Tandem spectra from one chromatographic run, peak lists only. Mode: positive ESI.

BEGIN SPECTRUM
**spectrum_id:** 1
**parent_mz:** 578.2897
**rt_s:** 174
# Mass RelativeIntensity
180.1032 100
578.2897 72
382.1451 46
138.0552 40
400.1572 27
364.1334 24
212.0749 16
204.1014 15
152.1068 12
383.1470 11
105.0349 10
221.0598 9
181.1074 8
236.0717 7
560.2793 7
138.0925 7
279.1147 6
119.0872 6
END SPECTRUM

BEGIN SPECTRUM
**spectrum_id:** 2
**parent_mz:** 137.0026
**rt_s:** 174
# Mass RelativeIntensity
95.0097 100
95.9991 77
86.9928 53
104.0142 42
86.0038 27
77.9879 18
116.0048 13
97.0012 11
76.9994 9
87.9995 7
125.0111 6
101.9989 5
118.0056 4
100.0014 4
72.9919 3
87.9305 3
86.0365 3
109.9889 3
END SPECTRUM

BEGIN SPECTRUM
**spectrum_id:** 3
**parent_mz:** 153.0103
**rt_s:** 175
# Mass RelativeIntensity
97.0081 100
141.0167 54
140.9787 40
78.9959 24
141.9887 15
118.0158 12
79.0170 11
123.0092 11
74.9316 11
138.9953 10
108.9915 10
78.9816 9
88.9901 9
101.0143 9
104.9935 8
122.9702 8
104.9584 7
124.0085 6
END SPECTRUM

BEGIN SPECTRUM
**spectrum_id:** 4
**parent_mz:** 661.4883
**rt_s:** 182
# Mass RelativeIntensity
277.2179 100
165.1292 96
183.1375 89
147.1172 87
313.2435 67
295.2274 60
121.1043 38
95.0853 36
151.1158 33
123.1196 29
184.1497 27
99.0796 25
81.0671 21
123.0986 19
139.0754 19
259.2083 19
83.0491 19
148.1211 18
END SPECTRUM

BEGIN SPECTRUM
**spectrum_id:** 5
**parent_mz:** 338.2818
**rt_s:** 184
# Mass RelativeIntensity
338.2815 100
226.1544 33
142.0861 13
166.1360 7
125.1069 7
116.0709 5
154.1356 4
320.2306 4
227.1580 4
167.0816 3
111.0864 3
153.1244 3
70.0653 3
101.9506 3
117.0776 2
157.0967 2
74.0566 2
124.1006 2
END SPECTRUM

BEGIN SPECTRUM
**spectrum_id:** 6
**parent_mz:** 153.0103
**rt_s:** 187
# Mass RelativeIntensity
97.0074 100
79.0211 31
140.9814 28
141.0139 26
118.0173 19
101.0135 16
78.9961 16
123.0093 14
110.0202 14
74.9314 12
135.9203 11
109.0093 10
108.9896 9
139.0014 8
92.0101 7
90.9849 7
140.9492 6
92.9374 5
END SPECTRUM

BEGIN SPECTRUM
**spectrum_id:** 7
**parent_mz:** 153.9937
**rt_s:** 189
# Mass RelativeIntensity
79.0217 100
97.0088 32
79.0021 13
72.9372 11
139.0027 10
90.9520 9
116.9079 9
124.9846 9
141.0157 7
78.9908 7
90.9831 7
127.0180 5
101.0131 4
120.9403 4
82.0078 4
106.9951 3
101.9310 3
113.9635 3
END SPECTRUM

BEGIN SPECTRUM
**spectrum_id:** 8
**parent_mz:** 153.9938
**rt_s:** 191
# Mass RelativeIntensity
79.0205 100
97.0073 67
104.9950 23
140.9818 15
83.0400 14
71.9434 13
78.9966 13
87.8983 12
116.9077 12
106.9651 10
111.0150 9
124.0071 8
141.9884 8
103.9902 7
108.9608 7
126.9685 5
136.9369 4
135.9293 4
END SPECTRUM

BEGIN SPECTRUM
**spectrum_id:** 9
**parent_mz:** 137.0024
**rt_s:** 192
# Mass RelativeIntensity
95.0091 100
95.9990 90
86.9926 82
104.0132 40
77.9866 20
86.0021 17
95.9715 9
125.0127 8
116.0079 8
108.9905 8
87.9979 6
80.0115 6
109.9896 5
106.9997 5
108.0163 4
117.9743 4
76.9979 3
78.0318 3
END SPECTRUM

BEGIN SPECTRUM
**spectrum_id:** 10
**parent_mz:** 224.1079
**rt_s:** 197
# Mass RelativeIntensity
105.0367 100
95.0503 28
106.0444 17
77.0393 11
96.0427 7
103.0544 5
93.0716 5
155.0234 4
165.0042 4
69.9501 3
119.0087 3
85.9462 2
104.8626 2
END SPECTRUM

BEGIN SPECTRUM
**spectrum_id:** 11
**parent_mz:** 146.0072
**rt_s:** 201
# Mass RelativeIntensity
95.0101 100
134.9190 40
90.9475 34
95.9968 33
86.9917 23
104.0159 22
86.0034 22
77.9850 14
87.9962 13
136.9202 12
71.9302 11
108.9604 10
106.9803 10
124.9900 9
125.0086 9
97.0063 9
73.9476 8
116.0040 7
END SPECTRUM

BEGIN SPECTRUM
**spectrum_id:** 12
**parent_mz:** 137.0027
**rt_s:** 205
# Mass RelativeIntensity
95.0099 100
95.9987 61
86.9930 55
104.0132 44
86.0043 26
125.0114 13
116.0065 12
91.9876 8
97.0031 7
87.9985 7
101.9973 6
117.9992 5
100.0012 5
103.9871 4
105.0161 4
102.9501 3
120.9797 3
77.9256 3
END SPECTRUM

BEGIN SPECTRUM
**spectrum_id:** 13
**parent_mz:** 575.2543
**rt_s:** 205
# Mass RelativeIntensity
497.2474 100
536.2482 85
270.0715 56
189.1645 50
409.2214 47
475.2445 44
407.0858 39
506.2525 39
279.0440 38
203.1814 37
497.7525 35
204.0520 35
201.1644 33
506.7423 28
159.0014 28
409.7252 27
219.0174 27
195.0209 26
END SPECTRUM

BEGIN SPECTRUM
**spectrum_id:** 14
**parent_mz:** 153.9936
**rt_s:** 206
# Mass RelativeIntensity
79.0206 100
97.0085 28
102.0106 17
92.0154 14
76.9261 11
101.0182 10
116.9091 10
78.9975 9
108.9596 7
87.9068 7
149.9460 6
108.9925 6
150.9471 6
115.9120 6
104.9590 5
104.9894 5
116.0401 5
129.9608 5
END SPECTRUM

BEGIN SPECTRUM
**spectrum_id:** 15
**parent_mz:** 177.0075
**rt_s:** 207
# Mass RelativeIntensity
95.0092 100
104.0144 41
86.0040 29
96.0067 27
116.0050 22
117.0039 15
108.9953 11
147.0068 10
117.9994 10
105.0122 10
125.0127 8
107.0021 8
87.9943 7
126.0100 6
146.0084 5
87.0000 5
97.0039 4
91.0555 3
END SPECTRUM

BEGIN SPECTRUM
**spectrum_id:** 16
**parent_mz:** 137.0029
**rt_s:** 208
# Mass RelativeIntensity
95.0099 100
86.9941 87
95.9994 59
104.0136 54
116.0049 23
77.9877 22
86.0028 19
100.0008 14
87.9968 10
97.0045 9
118.0022 6
102.9527 5
125.0091 5
113.0228 4
77.9183 4
120.9867 4
78.0104 3
79.0044 3
END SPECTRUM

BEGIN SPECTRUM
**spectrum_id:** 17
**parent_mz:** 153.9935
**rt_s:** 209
# Mass RelativeIntensity
79.0210 100
97.0065 16
140.9780 15
116.9086 12
90.9482 11
138.9491 9
80.9767 8
134.9958 7
150.9618 7
134.9191 6
76.9327 6
123.9903 5
108.0817 5
130.9621 4
139.9240 4
108.9572 3
82.9365 2
END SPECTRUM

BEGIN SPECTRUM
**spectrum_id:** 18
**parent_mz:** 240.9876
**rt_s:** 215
# Mass RelativeIntensity
84.9595 100
102.9685 41
198.9939 37
162.9759 34
180.9819 30
105.0442 13
120.9820 12
189.1228 10
183.0960 7
121.9857 7
134.9807 6
180.9520 6
138.9886 6
165.9640 5
107.0037 5
199.1796 5
193.9667 5
144.9751 5
END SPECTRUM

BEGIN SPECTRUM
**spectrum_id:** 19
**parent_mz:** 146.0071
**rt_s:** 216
# Mass RelativeIntensity
95.0090 100
104.0141 41
96.0004 40
86.9928 35
116.9100 26
90.9483 18
86.0034 16
70.9584 15
106.9838 14
99.0088 13
134.9200 13
87.9924 12
72.9336 12
108.9577 12
125.0100 9
76.9983 8
124.9920 7
77.9861 7
END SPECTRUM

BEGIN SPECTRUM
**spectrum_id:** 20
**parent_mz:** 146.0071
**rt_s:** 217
# Mass RelativeIntensity
95.0099 100
86.9931 69
104.0146 60
86.0034 36
95.9970 25
72.9383 24
70.9561 22
134.9171 20
90.9486 16
116.9094 15
108.9566 14
88.9687 14
116.0059 10
125.0118 9
91.9508 9
71.9285 9
77.9869 8
125.9618 8
END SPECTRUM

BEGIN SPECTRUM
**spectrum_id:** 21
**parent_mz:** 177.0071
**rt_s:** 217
# Mass RelativeIntensity
95.0099 100
104.0146 75
116.0059 34
86.0042 34
96.0070 33
105.0141 22
117.0042 18
97.0041 15
86.9949 14
147.0058 13
118.0008 11
126.0102 11
125.0114 11
108.9929 10
77.9891 6
87.9983 5
107.0005 3
106.0093 3
END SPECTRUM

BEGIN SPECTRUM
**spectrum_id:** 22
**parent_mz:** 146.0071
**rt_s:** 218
# Mass RelativeIntensity
95.0091 100
86.9937 37
96.0001 33
134.9204 17
90.9486 15
86.0028 15
116.9098 15
104.0145 12
116.0055 12
77.9888 10
108.9592 8
87.9912 8
118.9032 8
72.9363 8
118.9293 8
108.0088 7
100.9438 6
70.9565 6
END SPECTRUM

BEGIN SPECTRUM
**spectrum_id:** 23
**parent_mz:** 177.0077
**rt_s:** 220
# Mass RelativeIntensity
95.0087 100
104.0149 41
96.0072 31
116.0060 28
86.0033 25
117.0026 17
105.0128 14
117.9999 14
125.0104 13
86.9950 13
97.0027 12
147.0063 12
108.9958 10
126.0095 8
91.0537 5
107.0014 3
119.0479 3
97.9981 3
END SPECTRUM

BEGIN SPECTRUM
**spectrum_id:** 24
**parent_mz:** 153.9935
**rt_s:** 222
# Mass RelativeIntensity
79.0190 100
97.0066 22
86.0056 14
104.9068 13
110.0128 12
91.8992 9
126.9649 9
102.9316 8
90.9008 7
108.9545 7
131.9715 6
104.9948 6
94.9436 4
110.9193 4
END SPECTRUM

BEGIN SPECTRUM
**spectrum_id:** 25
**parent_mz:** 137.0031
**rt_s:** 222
# Mass RelativeIntensity
95.0091 100
86.9932 84
95.9990 69
104.0139 59
86.0035 21
77.9882 20
116.0075 17
107.9883 13
76.9961 10
87.9939 9
102.9508 9
102.0024 8
125.0093 6
100.0005 6
102.9732 5
96.9851 5
87.0518 5
97.0038 5
END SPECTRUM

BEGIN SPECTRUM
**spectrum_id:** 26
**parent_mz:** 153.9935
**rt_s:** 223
# Mass RelativeIntensity
79.0213 100
78.9988 23
97.0100 14
105.9972 10
74.9238 10
88.9659 8
141.0219 7
90.9462 6
116.9091 6
126.9214 6
88.9137 6
90.9034 3
END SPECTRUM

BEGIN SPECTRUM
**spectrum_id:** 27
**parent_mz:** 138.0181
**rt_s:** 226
# Mass RelativeIntensity
86.9932 100
95.0112 67
96.0010 43
104.0148 42
97.0022 36
100.0002 28
87.9949 26
109.0050 26
100.9897 22
77.9959 20
91.9883 19
88.9890 18
79.0219 16
108.0174 16
79.0053 16
102.0009 15
87.0171 15
78.0129 13
END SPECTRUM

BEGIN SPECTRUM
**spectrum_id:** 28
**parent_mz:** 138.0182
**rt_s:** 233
# Mass RelativeIntensity
95.0096 100
86.9931 79
100.0015 53
87.9953 42
78.9842 35
104.0079 33
81.0048 31
101.9873 30
109.9961 28
97.0041 25
118.0013 24
110.9984 20
102.9744 19
99.0060 19
79.0213 19
102.9547 17
134.9198 17
108.0124 16
END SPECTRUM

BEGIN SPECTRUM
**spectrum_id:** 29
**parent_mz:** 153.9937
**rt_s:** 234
# Mass RelativeIntensity
79.0200 100
115.9842 18
124.9840 14
108.9564 12
141.0167 12
139.9119 11
147.9217 10
143.0004 8
137.9675 7
90.9488 6
72.9331 5
136.9212 5
END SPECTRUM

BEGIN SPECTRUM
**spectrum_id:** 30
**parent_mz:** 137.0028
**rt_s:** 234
# Mass RelativeIntensity
95.0094 100
95.9979 70
104.0140 69
86.9928 68
86.0045 28
77.9891 27
116.0058 21
97.0008 11
105.0135 10
87.9286 10
100.0012 9
125.0117 7
87.9950 5
102.0012 5
102.9548 5
97.9950 4
109.9855 4
109.0077 4
END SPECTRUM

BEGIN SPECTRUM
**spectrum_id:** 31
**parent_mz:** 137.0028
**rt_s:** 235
# Mass RelativeIntensity
95.0086 100
104.0146 69
95.9991 56
86.9929 52
77.9858 14
116.0061 11
88.0010 10
96.9983 6
86.0013 6
97.9952 5
108.0089 5
107.0019 5
107.0919 5
80.0107 4
100.0024 3
110.0091 3
77.9667 3
78.9901 3
END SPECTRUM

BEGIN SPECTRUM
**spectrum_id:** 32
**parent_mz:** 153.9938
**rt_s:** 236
# Mass RelativeIntensity
79.0207 100
117.9215 16
132.0137 12
101.0049 11
95.0104 10
97.0051 9
150.9535 8
104.9949 8
70.9572 7
137.9152 7
140.9822 7
143.0141 7
128.9525 6
145.9301 5
78.9941 5
113.9587 4
END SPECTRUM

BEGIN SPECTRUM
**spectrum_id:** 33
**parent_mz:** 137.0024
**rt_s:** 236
# Mass RelativeIntensity
95.0096 100
86.9923 55
104.0148 55
95.9979 37
77.9874 27
76.9984 16
86.0035 16
96.9989 13
100.0007 6
79.9872 5
113.0207 5
83.9595 4
79.0013 4
125.0008 3
71.0054 3
110.9956 3
118.9508 3
120.9806 3
END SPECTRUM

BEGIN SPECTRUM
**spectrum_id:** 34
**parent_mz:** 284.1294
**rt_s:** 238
# Mass RelativeIntensity
105.0338 100
95.0490 12
224.1080 11
77.0390 11
80.0300 4
84.0814 4
106.0364 3
136.9945 3
116.0105 3
202.9463 3
225.1097 3
121.0673 3
115.0149 2
223.8802 2
254.0340 2
END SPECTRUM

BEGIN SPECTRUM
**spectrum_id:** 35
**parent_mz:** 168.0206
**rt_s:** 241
# Mass RelativeIntensity
100.0008 100
101.9989 97
108.0178 66
138.0204 46
109.0073 46
100.9999 33
110.0088 23
111.0036 20
155.9537 19
91.9866 17
92.9932 15
139.9975 13
120.9804 13
152.0014 13
138.9899 12
155.0236 11
158.9445 11
121.9842 10
END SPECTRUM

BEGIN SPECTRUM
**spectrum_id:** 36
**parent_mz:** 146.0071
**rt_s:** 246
# Mass RelativeIntensity
104.0143 100
95.0104 29
95.9996 25
90.9471 20
125.0099 18
134.9208 17
86.9931 15
136.9176 14
93.0992 13
94.9947 13
104.9826 10
77.9834 9
105.0166 9
77.9970 8
131.9794 8
116.9683 8
109.9678 8
71.9620 8
END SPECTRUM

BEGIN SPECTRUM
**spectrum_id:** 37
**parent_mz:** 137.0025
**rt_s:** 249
# Mass RelativeIntensity
95.0124 100
86.9932 98
95.9976 86
104.0135 57
103.0052 37
77.0004 35
74.0137 25
100.9929 18
105.0094 17
107.9877 15
87.9314 14
108.0119 11
116.9939 11
116.0033 11
79.0220 10
87.1043 10
97.0011 9
125.0133 8
END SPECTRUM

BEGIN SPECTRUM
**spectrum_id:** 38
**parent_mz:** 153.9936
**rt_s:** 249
# Mass RelativeIntensity
79.0203 100
97.0077 18
124.9878 10
141.0127 9
100.9648 8
121.9126 8
96.9926 8
72.9375 8
138.9331 7
149.9192 7
89.9496 6
END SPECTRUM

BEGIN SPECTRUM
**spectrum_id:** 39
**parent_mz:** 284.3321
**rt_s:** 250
# Mass RelativeIntensity
284.3324 100
105.0344 27
106.0456 2
95.0506 2
224.1077 1
180.1535 1
202.9967 1
131.9111 1
77.0381 1
257.0972 1
155.8915 1
154.0387 1
140.9146 1
78.0423 1
172.0105 1
END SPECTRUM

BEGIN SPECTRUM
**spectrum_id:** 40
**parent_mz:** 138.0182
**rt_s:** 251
# Mass RelativeIntensity
100.0004 100
104.0125 96
79.0214 73
105.0107 59
87.9916 49
78.9855 46
95.0080 46
100.9888 42
110.0136 41
86.0028 41
92.9866 37
95.9998 36
109.0065 33
102.9653 33
101.0033 32
79.0588 28
END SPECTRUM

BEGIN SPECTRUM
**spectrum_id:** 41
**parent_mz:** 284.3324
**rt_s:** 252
# Mass RelativeIntensity
284.3315 100
105.0340 41
95.0488 11
77.0380 6
224.1121 3
106.0398 3
179.1959 3
225.1065 2
71.0844 2
245.1134 2
96.0536 2
135.0296 2
188.9664 1
267.1165 1
199.0701 1
224.8710 1
212.0687 1
104.0132 1
END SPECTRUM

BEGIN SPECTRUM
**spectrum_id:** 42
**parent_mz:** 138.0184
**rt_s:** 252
# Mass RelativeIntensity
96.9966 100
95.9984 90
109.0070 60
88.0102 51
104.0148 49
86.9942 39
102.9945 38
101.9944 35
95.0143 33
88.9842 31
112.0081 30
102.9708 28
87.9849 27
105.0111 25
98.9981 24
100.9852 24
72.0677 23
120.9648 21
END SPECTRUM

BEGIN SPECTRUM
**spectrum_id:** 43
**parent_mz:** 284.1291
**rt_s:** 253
# Mass RelativeIntensity
105.0342 100
106.0455 13
224.1104 7
95.0483 4
223.9975 3
181.1067 3
77.0376 3
219.8790 2
END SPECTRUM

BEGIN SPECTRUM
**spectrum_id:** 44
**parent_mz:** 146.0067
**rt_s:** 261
# Mass RelativeIntensity
104.0148 100
134.9220 85
95.0096 71
95.9992 51
86.9927 45
86.0026 40
78.0118 39
120.9663 38
71.9302 31
117.9736 30
118.9168 26
108.9585 24
95.9667 24
74.9440 24
115.9776 23
102.9533 22
116.0067 20
97.0058 19
END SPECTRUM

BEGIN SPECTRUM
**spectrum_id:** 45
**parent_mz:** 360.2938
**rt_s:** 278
# Mass RelativeIntensity
79.0206 100
282.2805 54
247.2419 26
163.0756 14
105.0370 12
142.1241 11
83.0861 10
283.2833 9
121.0999 9
300.8798 8
254.8748 7
114.0898 7
167.1458 7
135.1198 7
109.1000 7
80.0227 6
81.0677 6
107.0864 6
END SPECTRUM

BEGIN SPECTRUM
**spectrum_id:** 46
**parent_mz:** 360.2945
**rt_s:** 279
# Mass RelativeIntensity
282.2834 100
79.0211 91
105.0342 55
300.8757 44
155.9568 41
163.0772 36
153.9624 27
154.9460 26
272.8860 23
135.1193 20
282.8656 20
170.9548 20
93.0650 18
100.1146 14
290.8904 14
105.0186 14
152.9512 14
247.2472 13
END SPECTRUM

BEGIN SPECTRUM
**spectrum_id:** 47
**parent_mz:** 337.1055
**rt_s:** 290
# Mass RelativeIntensity
337.1091 100
100.0400 12
105.0429 9
135.1128 9
197.9656 9
103.0287 9
199.0032 8
276.9808 8
203.1044 7
152.9515 7
280.1109 7
200.9555 7
203.0309 7
105.1106 6
168.9826 6
147.0664 5
198.9561 5
190.9321 5
END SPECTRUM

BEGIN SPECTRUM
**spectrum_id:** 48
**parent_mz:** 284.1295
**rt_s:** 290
# Mass RelativeIntensity
105.0340 100
95.0472 19
77.0407 9
106.0368 7
233.8973 7
225.1022 5
92.9499 5
210.8838 5
109.1018 4
224.1066 4
122.9443 3
238.8785 3
140.9088 3
70.0574 3
220.8767 3
118.0773 3
226.0862 3
242.2475 3
END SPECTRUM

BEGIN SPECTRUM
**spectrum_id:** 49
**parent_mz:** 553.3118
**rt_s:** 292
# Mass RelativeIntensity
363.1719 100
251.0465 84
419.2353 61
307.1108 55
475.2983 32
252.0504 13
308.1100 12
420.2431 10
364.1769 9
476.3019 7
147.1181 6
79.0219 6
299.0656 5
91.0583 4
371.1004 4
269.0602 4
225.0448 3
307.0761 3
END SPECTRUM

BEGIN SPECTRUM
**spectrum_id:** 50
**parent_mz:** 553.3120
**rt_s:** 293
# Mass RelativeIntensity
363.1739 100
251.0470 77
419.2358 72
307.1091 62
475.2980 36
364.1776 15
308.1143 11
420.2402 10
79.0191 9
476.3010 8
252.0529 7
175.0156 4
355.0780 4
225.0477 3
371.0967 3
147.1143 3
299.0689 3
223.0674 2
END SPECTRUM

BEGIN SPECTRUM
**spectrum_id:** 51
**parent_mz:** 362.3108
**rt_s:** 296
# Mass RelativeIntensity
284.2947 100
79.0207 31
285.2996 30
88.0746 6
298.8783 5
280.8692 4
254.8948 4
106.0327 4
319.8821 4
149.0248 3
144.9338 3
121.9404 3
235.0075 3
346.1678 3
172.1703 3
75.9814 2
186.1832 2
85.0992 2
END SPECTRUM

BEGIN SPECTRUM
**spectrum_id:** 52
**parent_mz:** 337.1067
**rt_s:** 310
# Mass RelativeIntensity
337.1088 100
266.1862 29
200.8671 12
72.0465 10
215.8808 10
213.1633 9
296.9412 8
144.0475 8
93.0719 8
93.9564 7
153.1329 7
173.0155 6
183.0298 6
185.9502 6
170.9588 5
272.8772 4
END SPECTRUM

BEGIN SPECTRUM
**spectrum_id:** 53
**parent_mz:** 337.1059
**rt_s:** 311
# Mass RelativeIntensity
337.1052 100
256.2643 76
79.0205 29
177.0220 21
196.0737 18
166.1571 17
74.9363 16
134.0973 15
107.9519 13
108.0439 13
290.9050 13
95.0834 13
116.1062 12
164.0834 12
132.9340 12
161.1014 11
137.1300 11
123.9275 11
END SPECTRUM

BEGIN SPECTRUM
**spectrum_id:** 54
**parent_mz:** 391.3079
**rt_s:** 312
# Mass RelativeIntensity
391.3065 100
149.0231 12
79.0192 10
117.0709 2
75.0274 2
97.0297 2
93.0371 2
95.0129 1
296.9287 1
111.0634 1
150.0221 1
389.3754 1
120.9983 1
257.8833 1
113.0797 1
99.0625 1
99.0305 1
159.1122 1
END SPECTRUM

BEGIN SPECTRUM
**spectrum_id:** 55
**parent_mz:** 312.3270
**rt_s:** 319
# Mass RelativeIntensity
312.3248 100
207.1427 16
144.9875 14
238.0927 13
146.9633 13
242.2605 13
93.9507 12
270.1315 11
83.0484 11
152.9519 11
175.0145 11
188.9187 10
123.0421 9
206.9685 8
284.2930 8
277.0560 8
158.1569 8
END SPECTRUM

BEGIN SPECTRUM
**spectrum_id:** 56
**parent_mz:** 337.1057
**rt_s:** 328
# Mass RelativeIntensity
337.1047 100
282.1635 22
105.0275 21
218.8705 20
83.0852 20
204.8919 20
193.9208 19
95.0776 19
79.0548 18
72.0809 17
159.9883 17
303.3187 14
321.9678 14
155.9520 13
154.9492 12
109.1013 12
214.8707 12
220.8873 11
END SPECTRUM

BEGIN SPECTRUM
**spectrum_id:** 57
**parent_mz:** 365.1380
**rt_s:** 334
# Mass RelativeIntensity
365.1374 100
284.2984 20
300.8872 18
155.9563 13
282.8660 10
274.8856 9
183.9323 9
318.9120 8
343.0135 8
153.9602 7
154.9478 7
304.8818 7
228.8623 7
272.8840 6
286.3124 6
341.9831 6
295.1412 6
232.0360 5
END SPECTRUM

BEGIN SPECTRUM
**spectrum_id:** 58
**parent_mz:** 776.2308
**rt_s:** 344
# Mass RelativeIntensity
299.0624 100
355.0707 83
225.0432 53
285.0121 46
371.1018 45
359.0281 32
223.0638 30
167.0560 25
429.0924 24
91.0579 24
73.0463 21
356.0707 19
445.1243 19
286.0091 16
300.0650 16
372.1046 14
281.0539 12
360.0294 11
END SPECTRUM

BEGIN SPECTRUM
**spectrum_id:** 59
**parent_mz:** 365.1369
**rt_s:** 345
# Mass RelativeIntensity
365.1388 100
300.8811 15
158.9420 10
256.8886 10
86.0626 9
262.0633 8
254.8770 8
84.9429 8
342.0043 7
207.0685 6
170.0364 6
199.1741 6
90.9812 6
229.8241 5
301.8777 5
235.9047 5
135.9718 5
114.1291 5
END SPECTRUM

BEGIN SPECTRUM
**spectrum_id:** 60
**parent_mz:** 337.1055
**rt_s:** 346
# Mass RelativeIntensity
337.1068 100
155.9868 22
153.9564 18
183.0617 13
153.9892 11
190.9445 9
162.9517 9
196.8354 9
219.8794 9
143.9303 8
202.9848 8
165.0130 8
151.9772 7
187.0291 7
277.1697 7
172.9533 7
300.8699 7
124.9258 7
END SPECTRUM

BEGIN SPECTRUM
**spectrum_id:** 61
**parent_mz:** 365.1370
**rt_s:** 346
# Mass RelativeIntensity
365.1381 100
300.8733 22
342.0057 11
282.8628 10
172.9480 9
302.8896 8
290.9061 8
240.9179 6
139.9209 6
130.1503 6
192.9573 5
347.1641 5
138.9608 5
186.0888 5
299.1323 5
210.0845 5
254.8354 4
347.3365 4
END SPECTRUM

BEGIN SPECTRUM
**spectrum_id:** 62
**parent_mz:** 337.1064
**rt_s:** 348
# Mass RelativeIntensity
337.1024 100
198.9552 21
81.0606 17
180.9413 15
79.0204 12
104.9115 11
290.8517 11
182.9457 10
199.9664 10
122.9426 9
102.9525 8
214.9542 8
254.8724 8
219.1677 8
328.8231 8
226.2475 7
142.0519 7
133.8393 5
END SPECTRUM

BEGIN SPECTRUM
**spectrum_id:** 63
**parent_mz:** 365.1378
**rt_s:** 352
# Mass RelativeIntensity
365.1400 100
300.8811 53
155.9503 17
172.9597 11
290.8990 7
242.8853 7
282.8654 7
156.9267 6
124.9324 6
260.8724 5
182.9793 5
154.9495 5
108.9568 5
258.9030 5
168.9147 5
363.2918 4
248.9482 4
205.0771 4
END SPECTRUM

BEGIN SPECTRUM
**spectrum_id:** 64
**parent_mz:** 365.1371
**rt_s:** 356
# Mass RelativeIntensity
365.1360 100
300.8749 16
243.0990 10
263.2979 6
155.9584 6
169.8776 6
226.8345 6
157.9849 5
158.9427 5
304.8564 5
213.8876 5
82.9465 4
153.9530 4
179.8657 4
137.9096 4
166.9623 4
248.8892 4
186.9998 4
END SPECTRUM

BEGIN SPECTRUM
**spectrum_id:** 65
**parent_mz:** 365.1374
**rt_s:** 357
# Mass RelativeIntensity
365.1361 100
300.8768 20
155.9560 13
154.9519 9
160.9542 6
272.8857 5
243.1036 4
95.0491 4
183.1484 4
190.9997 4
124.9300 4
293.9226 4
131.1625 3
152.9465 3
90.1196 3
342.0041 3
172.9528 3
318.8911 3
END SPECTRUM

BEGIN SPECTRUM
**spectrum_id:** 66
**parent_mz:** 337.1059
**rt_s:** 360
# Mass RelativeIntensity
337.1041 100
152.9469 23
149.0581 21
261.9614 20
93.0712 17
155.9923 14
214.8715 13
268.0293 13
151.9396 13
208.9636 13
121.9348 12
134.9301 12
200.9548 11
221.0757 11
153.9593 11
139.9199 10
188.9939 9
199.9573 9
END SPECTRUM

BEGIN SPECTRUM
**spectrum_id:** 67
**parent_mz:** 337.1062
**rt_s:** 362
# Mass RelativeIntensity
337.1090 100
152.9558 20
164.9630 14
136.9541 10
189.0004 10
154.9561 9
96.0767 9
212.9478 9
160.9875 9
170.9648 8
203.0460 8
132.9939 8
153.9955 8
274.9849 8
169.9174 7
216.9933 7
258.8318 7
232.9896 6
END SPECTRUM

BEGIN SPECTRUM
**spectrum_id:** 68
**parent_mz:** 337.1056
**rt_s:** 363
# Mass RelativeIntensity
337.1072 100
182.9397 20
86.0628 16
154.9702 15
189.0099 14
184.1226 14
155.9913 13
120.9298 13
279.1577 11
122.9389 11
127.0695 10
198.9618 10
180.9457 9
172.9507 9
132.9375 9
172.9872 9
168.9413 8
319.9323 8
END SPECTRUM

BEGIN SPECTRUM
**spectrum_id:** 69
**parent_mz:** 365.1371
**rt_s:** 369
# Mass RelativeIntensity
365.1353 100
282.8636 14
300.8836 13
155.9571 12
300.8629 12
272.8853 9
152.9493 8
187.9443 8
318.8902 7
154.9445 7
197.8992 7
205.0768 7
188.8669 6
288.8458 5
102.1249 5
203.9550 5
259.0086 5
80.9487 4
END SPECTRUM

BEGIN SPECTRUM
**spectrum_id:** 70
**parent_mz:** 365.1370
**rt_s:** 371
# Mass RelativeIntensity
365.1368 100
300.8787 20
158.9429 11
274.8987 7
290.8942 7
342.0127 6
306.8741 6
155.9558 5
138.9381 5
238.9975 5
232.0432 5
206.9027 4
253.0398 4
306.1261 4
266.8857 4
116.9846 4
318.8925 4
140.9458 4
END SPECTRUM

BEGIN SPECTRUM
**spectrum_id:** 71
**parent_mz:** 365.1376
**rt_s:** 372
# Mass RelativeIntensity
365.1383 100
300.8807 30
155.9555 13
154.9491 6
304.8769 4
177.0162 4
113.0595 4
272.8471 4
296.9040 4
215.0237 3
301.8804 3
148.9816 3
278.8888 3
102.1249 3
207.0180 3
218.9192 3
290.8933 3
267.0375 3
END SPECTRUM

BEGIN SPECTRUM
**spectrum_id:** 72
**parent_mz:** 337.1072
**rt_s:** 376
# Mass RelativeIntensity
337.1024 100
170.9572 14
152.9510 13
258.9696 12
172.9634 12
134.0282 11
79.0133 10
153.9540 10
180.9445 10
156.9668 9
182.9969 9
218.0133 9
95.9616 9
276.9788 8
164.9406 7
90.9769 7
172.0903 7
301.2349 6
END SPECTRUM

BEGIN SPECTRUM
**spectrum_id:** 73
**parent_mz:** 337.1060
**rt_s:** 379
# Mass RelativeIntensity
337.1085 100
164.9675 15
140.9548 15
180.9362 15
154.9642 14
212.9568 14
143.0756 13
128.1422 13
269.1350 13
206.0779 12
214.8600 12
182.9454 11
152.9589 11
198.9554 10
158.9542 10
296.3297 10
170.9563 10
154.9453 10
END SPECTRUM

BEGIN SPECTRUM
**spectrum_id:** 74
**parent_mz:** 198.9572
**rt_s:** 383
# Mass RelativeIntensity
79.0210 100
152.9515 58
137.9315 39
162.9477 34
122.9426 33
93.9606 26
138.9359 25
170.9568 22
154.9678 22
166.9474 16
153.9591 12
148.9740 11
102.9158 10
120.9252 7
193.9738 6
109.1481 6
END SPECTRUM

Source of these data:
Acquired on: Maxis II HD Bruker q-TOF
Run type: standard
Dataset: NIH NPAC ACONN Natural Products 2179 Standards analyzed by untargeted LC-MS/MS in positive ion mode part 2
